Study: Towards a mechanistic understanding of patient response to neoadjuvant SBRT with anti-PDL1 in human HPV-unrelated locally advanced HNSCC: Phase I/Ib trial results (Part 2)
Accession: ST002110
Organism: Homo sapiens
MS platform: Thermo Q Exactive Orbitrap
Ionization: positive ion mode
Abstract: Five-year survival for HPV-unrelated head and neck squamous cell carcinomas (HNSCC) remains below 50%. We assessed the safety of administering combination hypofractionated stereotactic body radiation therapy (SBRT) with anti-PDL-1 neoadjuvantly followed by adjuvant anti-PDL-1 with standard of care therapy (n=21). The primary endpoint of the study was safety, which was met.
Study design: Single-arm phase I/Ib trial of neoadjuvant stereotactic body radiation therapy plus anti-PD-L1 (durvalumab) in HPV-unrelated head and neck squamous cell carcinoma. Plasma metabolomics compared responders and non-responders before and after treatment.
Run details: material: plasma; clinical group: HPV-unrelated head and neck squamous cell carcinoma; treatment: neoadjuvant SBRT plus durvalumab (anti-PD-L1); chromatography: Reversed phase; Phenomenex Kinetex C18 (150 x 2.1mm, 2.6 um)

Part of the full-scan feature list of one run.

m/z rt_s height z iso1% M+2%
203.994 103 6.1e4 - - -
193.965 103 6.0e4 - - -
127.967 103 5.9e4 - - -
310.021 103 5.9e4 - - -
334.911 103 5.3e4 - - -
79.498 103 5.0e4 - - -
157.086 103 4.6e4 - - -
125.964 103 4.5e4 - - -
331.915 103 4.1e4 - - -
156.966 103 3.8e4 - - -
197.992 103 3.8e4 - - -
289.980 103 3.8e4 - - -
391.985 103 3.7e4 - - -
137.987 103 2.8e5 - - -
150.128 103 2.8e5 - - -
176.953 103 2.3e5 - - -
189.979 103 2.3e5 - - -
354.011 103 1.9e5 - - -
169.977 103 1.8e5 - - -
147.977 103 1.5e5 - - -
215.128 103 1.1e5 - - -
659.834 103 9.6e4 - - -
110.522 103 9.6e4 - - -
191.978 103 8.9e4 - - -
165.031 103 8.4e4 - - -
173.128 103 7.5e4 - - -
136.112 103 7.0e4 - - -
389.988 103 5.3e4 - - -
224.987 103 5.1e4 - - -
100.957 103 4.4e4 - - -
182.017 103 3.6e4 - - -
247.128 103 2.4e5 - - -
152.995 103 1.0e5 - - -
143.118 103 9.3e4 - - -
114.016 103 7.7e4 - - -
81.520 103 5.8e4 - - -
152.071 103 4.1e4 - - -
70.492 103 3.7e4 - - -
156.981 103 3.6e4 - - -
127.039 103 3.3e4 - - -
201.008 104 3.1e5 - - -
130.065 104 3.0e5 - - -
137.060 104 2.8e5 - - -
206.095 104 2.6e5 - - -
343.102 104 2.4e5 - - -
301.139 104 2.3e5 - - -
308.019 104 2.1e5 - - -
121.028 104 1.8e5 - - -
143.073 104 1.7e5 - - -
100.513 104 1.6e5 - - -
307.022 104 1.6e5 - - -
98.014 104 1.3e5 - - -
296.993 104 1.1e5 - - -
180.159 104 1.1e5 - - -
297.990 104 9.9e4 - - -
160.983 104 8.6e4 - - -
180.990 104 8.4e4 - - -
164.136 104 8.2e4 - - -
125.529 104 5.5e4 - - -
151.112 104 4.9e4 - - -
631.803 104 4.7e4 - - -
91.006 104 3.5e5 - - -
295.128 104 3.1e5 - - -
167.070 104 2.2e5 - - -
179.070 104 2.1e5 - - -
227.010 104 2.1e5 - - -
260.149 104 2.0e5 - - -
242.034 104 2.0e5 - - -
135.101 104 2.0e5 - - -
178.991 104 1.8e5 - - -
112.520 104 1.7e5 - - -
181.988 104 1.6e5 - - -
89.060 104 1.4e5 - - -
143.981 104 1.3e5 - - -
150.996 104 1.3e5 - - -
138.995 104 1.2e5 - - -
281.112 104 1.1e5 - - -
122.547 104 9.1e4 - - -
287.159 104 7.9e4 - - -
224.011 104 7.7e4 - - -
108.023 104 7.4e4 - - -
183.989 104 7.4e4 - - -
149.988 104 6.9e4 - - -
200.012 104 6.5e4 - - -
95.085 104 6.3e4 - - -
219.976 104 6.2e4 - - -
130.522 104 5.9e4 - - -
99.014 104 5.7e4 - - -
123.080 104 5.3e4 - - -
169.122 104 5.2e4 - - -
157.083 104 4.7e4 - - -
102.535 104 4.7e4 - - -
119.014 104 4.7e4 - - -
196.993 104 4.6e4 - - -
142.984 104 4.5e4 - - -
354.284 104 4.4e4 - - -
111.055 104 4.4e4 - - -
228.232 104 4.1e4 - - -
158.117 104 3.5e5 - - -
114.091 104 3.5e5 - - -
202.107 104 3.3e5 - - -
74.096 104 2.0e5 - - -
88.112 104 1.5e5 - - -
69.045 104 1.0e5 - - -
167.107 104 1.0e5 - - -
141.055 104 8.7e4 - - -
109.022 104 8.2e4 - - -
397.071 104 7.7e4 - - -
143.107 104 7.6e4 - - -
141.989 104 7.4e4 - - -
116.524 104 7.2e4 - - -
153.091 104 6.8e4 - - -
182.022 104 6.5e4 - - -
168.998 104 5.8e4 - - -
111.044 104 5.0e4 - - -
372.186 105 2.5e5 - - -
139.039 105 2.4e5 - - -
192.105 105 1.2e5 - - -
124.956 105 9.9e4 - - -
128.107 105 7.8e4 - - -
171.959 105 4.9e4 - - -
129.054 105 4.8e4 - - -
125.096 105 4.5e4 - - -
446.259 105 2.7e5 - - -
338.142 105 2.2e5 - - -
190.050 105 1.1e5 - - -
663.957 105 3.4e5 - - -
737.731 105 3.3e5 - - -
520.332 105 3.3e5 - - -
829.821 105 2.3e5 - - -
85.078 105 1.4e5 - - -
176.143 105 7.1e4 - - -
98.096 105 6.0e4 - - -
664.058 106 2.7e5 - - -
340.259 106 2.7e5 - - -
375.128 106 2.6e5 - - -
737.953 106 2.3e5 - - -
163.075 106 2.1e5 - - -
125.060 106 1.2e5 - - -
151.075 106 9.2e4 - - -
181.061 106 9.1e4 - - -
260.185 106 3.6e5 - - -
664.158 106 3.4e5 - - -
397.110 106 3.0e5 - - -
453.343 106 2.4e5 - - -
197.128 106 1.4e5 - - -
274.180 106 1.3e5 - - -
803.335 106 2.9e5 - - -
781.021 106 2.7e5 - - -
720.865 106 1.1e5 - - -
484.092 107 2.1e5 - - -
171.138 107 1.9e5 - - -
966.610 107 1.9e5 - - -
878.267 107 1.4e5 - - -
185.165 107 2.3e5 - - -
781.130 107 1.8e5 - - -
779.650 107 1.1e5 - - -
139.018 107 1.5e5 - - -
124.956 107 9.6e4 - - -
93.037 107 9.1e4 - - -
141.959 107 8.3e4 - - -
410.144 108 3.4e5 - - -
273.023 108 3.0e5 - - -
257.168 108 2.1e5 - - -
275.020 108 1.9e5 - - -
128.951 108 8.8e4 - - -
137.987 108 8.1e4 - - -
169.977 108 7.6e4 - - -
94.045 108 2.4e5 - - -
239.091 108 1.8e5 - - -
275.091 108 1.7e5 - - -
332.243 108 1.5e5 - - -
169.122 108 8.3e4 - - -
130.008 108 8.1e4 - - -
90.055 108 5.7e4 - - -
150.996 109 1.1e5 - - -
144.957 109 9.4e4 - - -
86.096 109 9.3e4 - - -
171.099 109 8.9e4 - - -
73.065 109 8.1e4 - - -
166.991 109 7.5e4 - - -
140.951 109 6.3e4 - - -
168.998 109 5.8e4 - - -
302.019 109 2.4e5 - - -
181.086 109 2.4e5 - - -
135.080 109 2.3e5 - - -
211.144 109 2.2e5 - - -
172.133 109 2.1e5 - - -
74.096 109 2.1e5 - - -
472.217 109 1.8e5 - - -
169.537 109 1.6e5 - - -
284.206 109 1.4e5 - - -
183.020 109 1.4e5 - - -
160.983 109 1.1e5 - - -
300.216 109 1.0e5 - - -
108.023 109 1.0e5 - - -
165.091 109 9.6e4 - - -
113.071 109 8.4e4 - - -
186.221 109 8.2e4 - - -
143.959 109 6.5e4 - - -
